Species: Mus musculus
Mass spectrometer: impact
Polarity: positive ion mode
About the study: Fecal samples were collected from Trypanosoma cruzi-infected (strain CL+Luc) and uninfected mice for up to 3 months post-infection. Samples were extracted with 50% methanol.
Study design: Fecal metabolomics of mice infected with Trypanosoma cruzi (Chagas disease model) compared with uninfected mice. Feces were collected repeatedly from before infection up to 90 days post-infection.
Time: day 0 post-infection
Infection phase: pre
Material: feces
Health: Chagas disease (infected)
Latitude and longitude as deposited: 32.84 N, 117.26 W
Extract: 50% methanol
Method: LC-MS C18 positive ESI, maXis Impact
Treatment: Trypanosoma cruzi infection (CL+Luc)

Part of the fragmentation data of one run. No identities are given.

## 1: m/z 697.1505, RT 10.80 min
M/Z	rel. int.
697.142	100
453.295	1
447.292	1
482.318	1
380.247	1
679.458	1
395.255	1
389.248	1
366.232	1
621.416	1
419.262	1
424.274	1
117.096	1
505.335	1
409.267	1
651.431	1
563.380	1
511.337	1

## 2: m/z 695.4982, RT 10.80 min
M/Z	rel. int.
692.476	100
482.315	75
424.274	72
693.455	70
447.297	60
505.336	58
693.203	58
692.960	57
477.303	55
679.462	55
117.095	54
677.458	53
453.297	48
438.286	44
313.203	42
496.333	42
540.856	39
651.423	39

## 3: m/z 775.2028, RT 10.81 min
M/Z	rel. int.
775.192	100
525.350	2
697.143	2
525.855	1
438.295	1
186.128	1
409.270	1
554.378	1
696.810	1
496.331	1
313.203	1
157.123	1
389.252	1
679.458	1
726.489	1
409.773	1
563.371	1
697.473	1

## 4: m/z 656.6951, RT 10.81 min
M/Z	rel. int.
656.686	100
653.776	8
409.273	4
654.446	3
99.085	3
438.291	3
505.327	3
431.285	3
653.439	3
117.097	3
433.278	3
380.250	3
653.682	3
344.222	3
389.251	2
431.784	2
547.365	2
489.325	2

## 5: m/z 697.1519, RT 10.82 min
M/Z	rel. int.
697.142	100
424.276	1
447.296	1
679.455	1
511.337	1
117.095	1
621.420	1
563.378	1
693.714	1
389.254	1
651.427	1
366.238	1
453.297	1
482.314	1
648.779	1
438.291	1
693.461	1
419.260	1

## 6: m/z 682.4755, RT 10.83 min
M/Z	rel. int.
682.466	100
679.456	5
680.467	4
678.948	4
680.718	4
680.966	2
679.201	2
505.333	2
447.297	2
678.459	1
563.377	1
678.696	1
389.249	1
665.449	1
667.441	1
663.124	1
467.311	1
489.321	1

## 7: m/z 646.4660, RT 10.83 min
M/Z	rel. int.
447.294	100
438.292	73
505.337	70
467.312	63
621.420	61
389.250	60
563.372	57
409.268	56
380.252	41
409.774	41
117.095	38
496.333	33
351.227	33
313.201	30
157.111	27
496.830	27
371.244	26
506.334	25

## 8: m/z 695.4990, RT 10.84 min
M/Z	rel. int.
693.210	100
693.458	98
692.958	72
693.708	57
482.322	46
693.958	45
692.472	42
438.288	39
424.278	32
677.703	32
409.269	28
447.293	25
505.330	25
453.295	25
477.307	24
419.266	23
117.095	23
677.457	23

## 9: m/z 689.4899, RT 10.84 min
M/Z	rel. int.
438.291	100
511.339	97
482.316	76
467.304	75
409.269	68
687.966	67
453.299	65
395.249	64
419.257	64
447.294	63
424.273	62
431.285	61
667.451	60
667.788	59
496.329	57
460.298	54
540.359	54
511.842	52

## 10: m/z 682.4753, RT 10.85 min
M/Z	rel. int.
679.457	100
680.462	84
678.944	82
680.966	74
679.201	68
460.302	55
680.714	54
621.412	52
117.094	50
447.294	46
409.265	45
389.250	38
505.325	38
467.314	34
433.278	34
431.281	34
87.049	33
549.367	32

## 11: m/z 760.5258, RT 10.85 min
M/Z	rel. int.
758.509	100
758.015	92
519.331	89
402.257	74
697.145	72
99.084	68
711.474	65
621.417	65
745.503	64
431.282	61
682.457	61
461.286	60
432.270	59
438.284	58
697.463	58
715.465	58
151.089	56
381.233	56

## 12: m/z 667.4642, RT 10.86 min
M/Z	rel. int.
648.107	100
648.442	81
648.777	52
663.782	43
664.118	35
621.422	28
649.108	27
496.330	24
108.090	22
563.372	21
664.413	21
438.290	21
525.350	21
447.291	18
409.266	18
429.284	18
117.094	16
505.331	15

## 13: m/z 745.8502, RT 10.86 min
M/Z	rel. int.
697.139	100
696.806	53
726.490	51
726.155	50
468.304	44
704.448	44
117.095	39
410.255	38
726.219	37
697.479	37
703.968	35
725.243	33
525.340	32
389.253	32
447.301	32
467.310	31
424.275	30
477.307	29

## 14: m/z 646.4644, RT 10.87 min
M/Z	rel. int.
621.414	100
447.295	94
409.269	84
505.327	82
389.252	82
496.335	68
438.291	60
467.309	57
351.219	52
643.771	52
563.375	51
380.250	51
467.819	49
117.096	47
233.176	43
313.198	40
644.935	40
380.746	39

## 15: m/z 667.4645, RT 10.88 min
M/Z	rel. int.
648.112	100
648.776	65
563.373	53
447.293	52
648.445	52
496.327	51
409.268	48
117.095	47
467.304	47
389.249	46
621.415	45
175.137	45
380.243	40
505.336	35
467.810	33
525.351	32
115.079	32
438.286	31

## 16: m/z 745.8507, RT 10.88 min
M/Z	rel. int.
409.264	100
410.254	82
697.137	80
117.096	79
468.305	76
696.804	75
697.468	74
725.490	71
467.309	69
704.213	64
447.301	62
526.342	60
475.307	57
417.266	57
389.254	55
704.463	55
682.463	55
157.126	53

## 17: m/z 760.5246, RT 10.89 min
M/Z	rel. int.
760.515	100
757.509	1
682.461	1
758.273	1
745.836	1
519.333	1
438.291	1
758.021	1
563.371	1
432.273	1
745.505	1
746.168	1
682.130	1
758.762	1
737.500	1
175.134	1
447.295	1
679.458	1

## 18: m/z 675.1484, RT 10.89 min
M/Z	rel. int.
431.281	100
496.332	79
409.270	77
438.289	72
447.297	71
489.320	67
117.095	64
460.301	62
389.252	61
402.262	59
467.309	59
380.248	56
373.239	56
433.278	51
175.136	50
547.367	49
409.767	42
375.242	41

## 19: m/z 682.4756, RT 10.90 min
M/Z	rel. int.
682.467	100
680.716	1
679.457	1
680.471	1
431.282	1
665.446	1
680.974	1
621.424	1
505.331	1
389.252	1
447.294	1
467.310	1
409.269	1
460.304	1
489.319	1
518.342	1
117.094	1
678.955	1

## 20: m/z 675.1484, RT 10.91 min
M/Z	rel. int.
460.304	100
402.259	95
438.288	94
496.333	89
447.295	86
409.266	85
373.240	80
389.251	72
460.807	63
671.692	60
375.237	59
433.278	59
489.325	59
431.281	58
467.308	58
505.337	58
380.250	57
518.347	53

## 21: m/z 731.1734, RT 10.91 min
M/Z	rel. int.
731.165	100
682.136	2
682.463	1
679.459	1
715.723	1
621.417	1
712.152	1
728.489	1
505.339	1
117.095	1
562.368	1
533.347	1
714.232	1
133.091	1
711.817	1
693.466	1
504.326	1
692.958	1

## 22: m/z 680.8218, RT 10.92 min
M/Z	rel. int.
677.708	100
677.960	80
677.456	55
678.209	54
678.455	36
678.705	16
678.954	14
467.310	12
438.294	12
433.276	10
431.280	10
389.253	9
549.362	9
447.288	9
607.409	9
460.301	9
491.322	8
409.270	8

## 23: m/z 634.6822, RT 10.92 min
M/Z	rel. int.
216.924	100
632.456	88
631.436	74

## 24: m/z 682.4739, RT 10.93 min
M/Z	rel. int.
682.468	100
680.463	1
447.297	1
680.717	1
679.455	1
680.969	1
433.280	1
467.313	1
460.306	1
389.252	1
438.291	1
373.237	1
489.323	1
431.281	1
409.268	1
375.236	1
380.250	1
665.450	1

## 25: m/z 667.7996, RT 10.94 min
M/Z	rel. int.
667.792	100
447.295	1
409.269	1
505.338	1
380.250	1
438.289	1
621.421	1
389.253	1
467.311	1
496.332	1
563.379	1
554.373	1
525.358	1
351.230	1
467.813	1
175.138	1
117.095	1
380.752	1

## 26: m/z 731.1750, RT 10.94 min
M/Z	rel. int.
731.167	100
117.095	1
682.466	1
446.286	1
682.137	1
405.247	1
563.370	1
621.415	1
447.294	1
714.487	1
389.252	1
728.498	1
504.330	1
463.285	1
728.172	1
682.800	1
359.223	1
693.458	1

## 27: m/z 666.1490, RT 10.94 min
M/Z	rel. int.
447.296	100
438.292	89
663.449	77
467.314	76
621.421	67
505.338	65
380.246	63
409.272	63
389.253	60
663.121	58
496.335	53
409.771	52
662.787	51
662.702	47
175.138	46
117.095	44
662.956	43
563.376	42

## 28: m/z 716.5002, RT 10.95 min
M/Z	rel. int.
716.493	100
714.485	18
714.234	16
713.989	11
714.733	10
714.980	9
696.813	6
697.145	6
667.794	4
667.457	3
697.477	2
704.226	2
714.169	2
713.496	2
563.377	2
712.827	1
447.293	1
714.401	1

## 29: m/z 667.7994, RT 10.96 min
M/Z	rel. int.
667.794	100
447.294	1
621.420	1
563.380	1
389.253	1
438.293	1
496.332	1
505.339	1
409.271	1
525.354	1
467.313	1
380.252	1
117.096	1
467.815	1
331.213	1
438.792	1
175.138	1
371.242	1

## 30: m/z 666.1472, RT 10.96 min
M/Z	rel. int.
438.292	100
447.297	91
621.421	82
467.311	72
496.334	70
505.339	65
563.380	65
389.254	65
117.096	56
380.251	43
409.774	42
409.269	41
662.959	41
525.353	41
663.449	41
175.138	40
233.178	40
663.122	38

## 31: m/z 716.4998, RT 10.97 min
M/Z	rel. int.
716.493	100
714.234	10
714.488	10
713.987	6
714.738	5
714.982	4
667.799	3
667.463	2
697.151	2
696.803	2
697.495	2
668.125	2
117.096	1
713.826	1
682.209	1
505.334	1
409.272	1
482.315	1

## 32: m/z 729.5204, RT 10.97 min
M/Z	rel. int.
726.154	100
726.490	86
725.833	65
726.833	53
505.338	40
725.991	36
621.414	35
446.299	31
417.268	31
725.751	31
389.253	29
726.249	29
727.505	29
728.005	27
438.288	27
504.333	27
679.465	27
714.236	26

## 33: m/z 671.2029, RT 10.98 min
M/Z	rel. int.
667.794	100
668.129	86
668.463	38
667.460	23
668.797	16
669.133	5
671.200	5

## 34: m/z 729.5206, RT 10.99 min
M/Z	rel. int.
726.489	100
726.159	94
725.823	79
726.243	49
725.979	48
682.466	48
504.330	42
388.248	42
679.462	41
726.833	38
591.393	38
725.741	38
117.095	37
446.289	37
637.417	37
447.301	36
467.316	35
475.311	35

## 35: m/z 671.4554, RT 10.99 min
M/Z	rel. int.
668.130	100
667.795	68
668.464	64
668.799	22
669.133	9
671.451	6
667.460	5

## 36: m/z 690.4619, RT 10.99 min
M/Z	rel. int.
667.794	100
667.460	66
668.129	64
668.465	28
688.471	18
688.724	13
688.223	8
668.800	8
671.200	7
670.952	7
671.455	6
671.702	5
687.482	5
687.141	5
687.978	5

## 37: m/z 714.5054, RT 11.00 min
M/Z	rel. int.
711.825	100
711.488	77
712.155	74
667.797	60
667.459	41
117.098	38
712.485	36
668.127	35
419.269	33
482.318	31
467.311	30
496.341	30
389.258	30
505.338	29
447.295	29
175.139	29
621.419	25
424.273	25

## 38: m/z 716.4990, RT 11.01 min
M/Z	rel. int.
716.495	100
714.241	6
714.492	4
713.984	3
714.740	3
714.984	1
117.095	1
419.266	1
667.464	1
424.281	1
482.328	1
438.296	1
667.796	1
668.124	1
505.339	1
447.293	1
389.256	1
467.318	1

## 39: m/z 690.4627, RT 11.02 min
M/Z	rel. int.
667.795	100
667.462	84
668.129	63
668.466	28
688.726	21
688.229	15
688.475	15
668.799	13
687.474	11
671.199	10
687.139	9
686.807	8
687.978	6
670.943	6
687.809	6
671.451	5
671.702	4

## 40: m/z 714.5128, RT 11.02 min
M/Z	rel. int.
667.467	100
711.486	95
667.794	80
712.164	68
711.821	62
467.313	60
419.270	53
453.295	53
424.275	47
505.339	46
679.468	46
447.295	46
117.096	45
175.138	44
712.503	42
668.130	42
671.198	41
482.317	40

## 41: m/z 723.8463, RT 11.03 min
M/Z	rel. int.
667.797	100
667.463	94
668.130	91
668.462	30
701.488	27
721.480	22
701.821	20
117.097	18
722.152	17
668.801	17
721.818	17
417.268	16
504.334	14
702.151	14
446.291	13
388.745	13
388.248	12
621.426	12

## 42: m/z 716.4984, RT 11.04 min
M/Z	rel. int.
716.494	100
714.236	4
714.486	4
713.985	3
714.740	2
714.990	1
667.798	1
438.295	1
511.341	1
409.270	1
453.299	1
389.253	1
505.337	1
467.315	1
447.294	1
621.421	1
668.126	1
709.478	1

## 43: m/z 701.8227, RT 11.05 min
M/Z	rel. int.
701.819	100
699.233	7
699.485	7
699.736	5
682.470	5
698.981	5
699.993	4
682.804	3
682.138	3
682.206	2
117.096	2
563.380	2
108.091	2
467.314	2
489.327	2
700.225	1
233.178	1
186.129	1

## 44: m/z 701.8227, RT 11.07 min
M/Z	rel. int.
701.819	100
699.236	5
698.981	4
699.484	4
699.729	3
699.977	2
682.207	2
682.472	1
700.235	1
389.257	1
682.795	1
563.378	1
117.097	1
682.706	1
682.132	1
467.316	1
460.304	1
681.956	1

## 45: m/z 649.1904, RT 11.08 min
M/Z	rel. int.
649.187	100
647.442	4
117.097	4
175.139	3
646.967	3
645.689	3
87.048	2
645.934	2
417.274	2
646.462	2
505.336	2
438.297	2
389.255	2
447.302	2
380.251	2
371.244	2
621.409	2
176.070	2

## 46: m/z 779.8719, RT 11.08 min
M/Z	rel. int.
779.869	100
716.491	2
778.274	1
731.163	1
99.084	1
701.815	1
186.129	1
157.120	1
409.275	1
548.361	1
740.732	1
667.469	1
373.241	1
446.285	1
760.533	1
701.484	1
764.859	1
737.514	1

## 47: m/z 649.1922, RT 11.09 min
M/Z	rel. int.
649.186	100
647.439	3
645.930	3
447.304	2
417.268	2
175.137	2
548.350	2
645.685	2
525.858	2
526.338	2
646.472	2
646.958	2
496.344	2
467.316	2
646.177	2
158.968	1
388.241	1
591.901	1

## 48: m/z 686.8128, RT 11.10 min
M/Z	rel. int.
686.807	100
667.796	14
667.461	12
668.128	9
683.471	5
447.296	3
671.202	3
683.141	3
505.336	3
668.467	3
438.296	3
389.257	2
679.471	2
621.424	2
496.337	2
409.276	2
117.098	2
670.947	2

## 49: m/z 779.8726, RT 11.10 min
M/Z	rel. int.
779.868	100
702.163	2
716.498	1
701.818	1
519.330	1
577.376	1
777.540	1
760.183	1
548.867	1
447.302	1
731.491	1
716.153	1
765.214	1
431.285	1
490.314	1
667.455	1
764.856	1
606.898	1

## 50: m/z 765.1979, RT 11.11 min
M/Z	rel. int.
765.192	100
762.018	2
716.157	2
739.483	1
745.519	1
667.792	1
761.776	1
716.497	1
717.168	1
233.181	1
761.532	1
716.823	1
395.250	1
701.488	1
555.371	1
762.525	1
402.272	1
410.257	1

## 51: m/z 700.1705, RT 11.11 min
M/Z	rel. int.
696.970	100
696.715	83
697.218	80
697.481	61
696.807	32
117.095	32
697.144	29
438.288	29
467.319	28
389.254	28
698.008	27
402.262	26
431.285	25
563.376	23
505.332	23
489.321	22
547.371	21
696.464	21

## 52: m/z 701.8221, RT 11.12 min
M/Z	rel. int.
701.818	100
699.483	3
699.235	2
699.731	1
698.982	1
699.992	1
409.271	1
679.463	1
117.097	1
389.252	1
467.311	1
431.281	1
549.373	1
665.451	1
438.294	1
563.382	1
518.348	1
505.328	1

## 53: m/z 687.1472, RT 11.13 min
M/Z	rel. int.
687.142	100
667.465	3
667.798	2
117.097	2
447.301	2
685.459	2
438.291	2
389.256	1
467.312	1
409.269	1
621.419	1
496.337	1
175.133	1
505.333	1
679.466	1
668.129	1
668.459	1
380.248	1

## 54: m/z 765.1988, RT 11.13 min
M/Z	rel. int.
765.192	100
762.018	2
99.084	1
438.291	1
468.301	1
701.817	1
686.815	1
762.625	1
447.299	1
687.154	1
679.455	1
563.381	1
391.232	1
380.240	1
409.768	1
388.252	1
761.772	1
716.818	1

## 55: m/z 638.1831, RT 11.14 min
M/Z	rel. int.
638.179	100
634.667	3
468.299	3
548.362	2
496.839	2
612.917	2

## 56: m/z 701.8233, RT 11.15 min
M/Z	rel. int.
701.818	100
699.482	1
431.285	1
699.233	1
402.264	1
699.732	1
467.315	1
518.345	1
698.982	1
460.306	1
699.972	1
186.129	1
438.289	1
447.295	1
117.097	1
679.467	1
389.254	1
409.269	1

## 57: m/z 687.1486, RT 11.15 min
M/Z	rel. int.
687.142	100
685.462	2
563.384	1
467.312	1
409.271	1
667.462	1
447.301	1
505.335	1
679.467	1
380.251	1
667.799	1
496.335	1
621.421	1
438.291	1
496.838	1
668.126	1
175.138	1
389.258	1

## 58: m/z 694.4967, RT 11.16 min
M/Z	rel. int.
692.219	100
692.475	99
692.963	74
692.717	50
489.326	48
402.266	44
438.292	44
691.973	44
380.248	43
409.268	40
460.307	35
467.316	35
447.294	34
433.281	27
389.251	26
491.322	25
431.288	24
373.241	22

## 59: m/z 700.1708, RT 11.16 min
M/Z	rel. int.
696.966	100
696.717	83
697.221	71
697.474	35
696.467	29
460.308	22
467.314	18
697.717	17
447.296	16
389.255	14
431.283	14
679.469	13
665.447	13
438.292	13
489.324	12
409.269	12
433.280	12
380.256	11

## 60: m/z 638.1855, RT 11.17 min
M/Z	rel. int.
638.180	100
635.410	3
636.417	2
634.918	2
636.469	2
